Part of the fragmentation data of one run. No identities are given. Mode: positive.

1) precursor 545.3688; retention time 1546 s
Dominant: 545.3734.

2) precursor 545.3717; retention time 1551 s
Dominant: 545.3735. Minor: 543.4261.

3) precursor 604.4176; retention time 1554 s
Dominant: 603.4161. Intermediate: 604.4185.

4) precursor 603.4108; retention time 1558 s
Dominant: 603.4146.

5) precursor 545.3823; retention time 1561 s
Dominant: 545.3737.

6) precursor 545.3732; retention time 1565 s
Dominant: 545.3734.

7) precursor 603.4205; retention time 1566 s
Dominant: 603.4149. Minor: 603.5154.

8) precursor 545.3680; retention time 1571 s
Dominant: 545.3737.

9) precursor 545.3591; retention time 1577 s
Dominant: 543.3525.

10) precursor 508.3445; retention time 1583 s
Dominant: 506.3438. Intermediate: 230.0434,508.3425.

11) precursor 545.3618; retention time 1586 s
Dominant: 545.3735.

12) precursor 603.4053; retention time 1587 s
Dominant: 603.4152.

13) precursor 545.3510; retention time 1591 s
Dominant: 543.3440.

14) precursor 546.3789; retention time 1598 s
Dominant: 545.3723. Intermediate: 546.3738. Minor: 546.4636.

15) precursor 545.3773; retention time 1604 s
Dominant: 545.3729. Minor: 543.3515.

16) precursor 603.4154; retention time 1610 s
Dominant: 603.4154.

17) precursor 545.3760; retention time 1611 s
Dominant: 545.3728.

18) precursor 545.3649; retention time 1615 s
Dominant: 545.3720. Minor: 226.9588.

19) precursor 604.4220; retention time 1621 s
Dominant: 603.4155. Intermediate: 604.4175.

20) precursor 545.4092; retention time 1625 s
Dominant: 545.3725.

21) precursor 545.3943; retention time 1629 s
Dominant: 543.3627.

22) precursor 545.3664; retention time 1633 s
Dominant: 545.3730. Minor: 543.3569.

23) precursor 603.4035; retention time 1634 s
Dominant: 603.4158.

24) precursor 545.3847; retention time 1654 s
Dominant: 545.3724.

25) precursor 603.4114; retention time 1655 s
Dominant: 603.4149.

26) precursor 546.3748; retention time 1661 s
Dominant: 545.3741. Intermediate: 546.3766.

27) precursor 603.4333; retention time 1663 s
Dominant: 603.4146.

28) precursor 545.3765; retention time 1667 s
Dominant: 545.3740. Minor: 543.3789.

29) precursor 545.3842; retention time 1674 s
Dominant: 545.3737.

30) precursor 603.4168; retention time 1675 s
Dominant: 603.4146.

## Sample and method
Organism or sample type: Desmonostoc sp.
Acquired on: impact
Strain: Cc2 (strain 142)
Fraction: BA5
Dataset: Fractionation of strain 142 and 5
